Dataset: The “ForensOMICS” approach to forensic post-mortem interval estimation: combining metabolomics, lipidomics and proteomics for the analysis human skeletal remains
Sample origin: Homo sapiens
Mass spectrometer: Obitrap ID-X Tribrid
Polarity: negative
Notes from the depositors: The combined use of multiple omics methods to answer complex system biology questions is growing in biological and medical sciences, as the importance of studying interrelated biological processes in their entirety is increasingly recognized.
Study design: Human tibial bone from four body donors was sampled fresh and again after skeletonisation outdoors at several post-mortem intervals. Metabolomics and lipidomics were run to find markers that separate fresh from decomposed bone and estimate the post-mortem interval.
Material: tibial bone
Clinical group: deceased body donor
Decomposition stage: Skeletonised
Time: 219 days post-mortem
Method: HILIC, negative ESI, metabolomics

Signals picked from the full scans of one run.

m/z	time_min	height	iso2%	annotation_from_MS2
795.455	3.16	2.7e5	17
493.334	3.16	2.5e5	-
473.325	3.16	1.9e5	-
590.443	3.17	3.0e5	9	C32H64NO6S-
459.346	3.17	2.6e5	6
355.320	3.20	7.7e5	5
997.553	3.20	2.5e5	51
679.524	3.20	2.0e5	-
1007.582	3.21	1.1e6	23
698.468	3.22	3.4e5	31
381.335	3.22	3.1e5	-
575.466	3.23	5.0e5	-	C36H63O5-
1024.574	3.23	1.8e5	31
707.494	3.24	9.3e5	-
1145.596	3.24	6.3e5	61	C54H90ClN6O18-
1172.615	3.24	3.0e5	23
697.465	3.25	5.4e5	-
467.408	3.25	1.9e5	-
821.470	3.27	2.5e5	-
616.459	3.27	2.4e5	13
1033.599	3.27	2.4e5	-
724.484	3.27	2.1e5	-
775.481	3.27	2.0e5	12
685.465	3.30	1.8e6	37
809.471	3.30	9.5e5	18
763.481	3.30	5.9e5	12
734.505	3.30	2.8e5	13
588.428	3.31	1.7e6	-	C32H62NO6S-
695.494	3.33	3.7e6	10	C37H67N4O8-
789.497	3.33	2.3e5	13
557.455	3.33	1.9e5	-
620.454	3.36	2.7e5	-
738.500	3.37	6.7e5	11
721.509	3.38	6.6e6	11
711.481	3.38	2.1e6	37
479.372	3.38	2.4e5	-
481.424	3.39	3.0e6	6	C30H57O4-
383.188	3.39	9.1e5	4
1007.582	3.39	5.6e5	23
399.346	3.39	4.0e5	-	C24H47O4-
675.502	3.39	2.5e5	10
959.774	3.39	2.4e5	12
369.239	3.39	2.0e5	-
997.553	3.39	2.0e5	45
509.455	3.40	2.2e5	-
555.334	3.41	2.0e5	-
709.510	3.42	3.6e6	10
699.481	3.42	9.0e5	37
517.388	3.42	6.6e5	9
835.486	3.42	3.7e5	22
577.412	3.44	4.5e5	8
823.486	3.45	4.7e5	16
777.496	3.45	2.2e5	13
435.382	3.46	4.3e5	5
411.382	3.46	4.1e5	-
493.294	3.46	2.6e5	6
729.175	3.49	1.8e6	54
604.459	3.49	9.2e5	8
543.487	3.50	3.6e5	8
746.165	3.50	2.4e5	52
719.146	3.50	2.2e5	75
456.346	3.50	1.9e5	-
369.336	3.51	5.5e5	-	C23H45O3-
590.443	3.52	6.1e6	8	C32H64NO6S-
735.525	3.52	3.3e6	11
849.501	3.52	7.7e5	25
803.512	3.52	4.3e5	-
658.431	3.52	3.2e5	10
774.536	3.52	2.7e5	13
726.419	3.52	1.7e5	-
725.496	3.53	1.6e6	37
752.515	3.54	6.2e5	13
728.530	3.54	1.7e5	16
507.440	3.55	2.1e5	-	C32H59O4-
623.498	3.57	2.7e5	14
427.232	3.58	5.6e6	5
417.203	3.58	1.1e6	39
381.227	3.58	3.3e5	-
782.516	3.58	2.2e5	-
634.470	3.60	1.2e6	9
913.580	3.62	2.2e5	-
495.440	3.64	1.9e5	-
709.510	3.65	8.0e5	11
699.481	3.65	4.6e5	34
823.486	3.66	2.4e5	22
951.572	3.68	2.8e5	47
915.593	3.68	1.7e5	22
978.591	3.68	1.7e5	26
591.427	3.69	6.0e5	7
961.600	3.69	6.0e5	24
616.459	3.70	6.0e5	-
531.487	3.72	2.3e5	-
1025.605	3.76	7.0e5	52
641.420	3.76	2.8e5	-
574.449	3.77	3.0e6	6
1035.634	3.78	2.6e5	19
535.471	3.81	2.9e5	-
517.246	3.81	1.7e5	14
723.525	3.81	5.0e5	12
601.424	3.81	2.6e5	10
713.496	3.81	2.5e5	42
695.494	3.81	2.1e5	11
686.463	3.84	2.9e5	13	C35H69NNaO8S-
618.475	3.86	5.0e6	9	C34H68NO6S-
796.531	3.86	2.7e5	12
709.509	3.87	5.4e6	10
699.481	3.87	3.0e6	38
508.354	3.87	1.9e6	6
823.486	3.87	1.4e6	19
726.500	3.87	1.1e6	-
777.496	3.87	8.8e5	12
748.520	3.87	4.4e5	-
663.503	3.87	2.5e5	-
1073.605	3.87	2.3e5	51
576.341	3.87	1.8e5	-
1047.862	3.90	2.8e5	31
727.501	3.91	4.9e5	-
604.459	3.91	2.2e5	7
1051.618	3.92	2.4e5	-
803.514	3.93	1.8e5	14
383.351	3.94	2.0e6	4	C24H47O3-
1035.613	3.94	1.2e6	25
1039.621	3.94	6.3e5	50
1049.649	3.94	2.4e5	-
849.502	3.94	2.3e5	19
735.525	3.95	9.9e5	13
725.496	3.95	5.7e5	-
1025.585	3.95	2.7e5	53
752.515	3.95	2.4e5	-
1052.613	3.95	2.3e5	36
1061.630	3.96	4.6e5	27
1066.640	3.97	2.1e5	-
1065.637	3.97	1.7e5	-
459.325	4.05	1.9e5	-
1061.878	4.06	4.6e5	-
768.553	4.06	1.8e5	-
437.398	4.07	2.4e5	-
736.502	4.07	1.7e5	15
616.459	4.07	1.7e5	-
723.525	4.08	1.6e7	12
713.497	4.08	7.8e6	37
740.515	4.08	3.8e6	10
837.501	4.08	3.2e6	19
791.512	4.08	2.4e6	11
762.536	4.08	1.1e6	13
677.518	4.08	5.8e5	15
742.546	4.08	3.6e5	15
767.549	4.08	3.3e5	-
835.507	4.08	1.9e5	-
841.509	4.08	1.7e5	-
749.540	4.14	3.4e6	12
739.512	4.14	1.7e6	-
863.517	4.14	7.8e5	21
766.530	4.14	6.9e5	-
817.528	4.14	5.7e5	14
788.551	4.14	2.8e5	12
1021.688	4.16	4.2e5	21
463.414	4.18	4.9e5	-
1011.659	4.18	3.1e5	45
1049.630	4.18	2.6e5	28
1035.613	4.21	6.0e5	28
582.472	4.21	3.0e5	9	C34H64NO6-
793.165	4.21	2.2e5	90
1061.629	4.21	1.9e5	-
803.194	4.22	1.3e6	62
820.184	4.22	3.3e5	63
737.541	4.27	9.9e6	12	C40H73N4O8-
776.552	4.27	7.0e5	14
691.534	4.27	3.7e5	12
727.512	4.28	4.4e6	38
851.517	4.28	2.0e6	21
805.528	4.28	1.4e6	14	C41H74N4NaO10-
564.342	4.28	1.6e5	-
754.531	4.29	2.5e6	-
810.547	4.29	2.0e5	16
509.456	4.32	1.3e6	7	C32H61O4-
755.530	4.32	1.3e6	7
763.556	4.33	4.4e6	13
802.567	4.34	3.4e5	-
753.527	4.35	2.5e6	-
877.533	4.35	1.3e6	23
780.546	4.35	1.0e6	12
831.544	4.35	8.4e5	12
588.464	4.35	4.8e5	8
439.414	4.35	2.0e5	-
717.549	4.35	1.7e5	-
489.429	4.36	5.6e5	7
651.493	4.39	3.4e5	13	C37H67N2O7-
397.367	4.48	2.0e5	-
693.469	4.52	3.2e5	11
575.433	4.56	9.3e5	8
505.330	4.64	4.4e5	7	C33H45O4-
602.480	4.71	1.7e5	8
1053.637	4.72	5.6e5	52
1079.652	4.72	3.5e5	71
1064.668	4.72	1.6e5	-
1063.665	4.75	2.3e5	-
1118.720	4.83	2.1e5	-
777.572	4.84	2.4e5	11
461.362	4.89	4.0e5	9	C29H49O4-
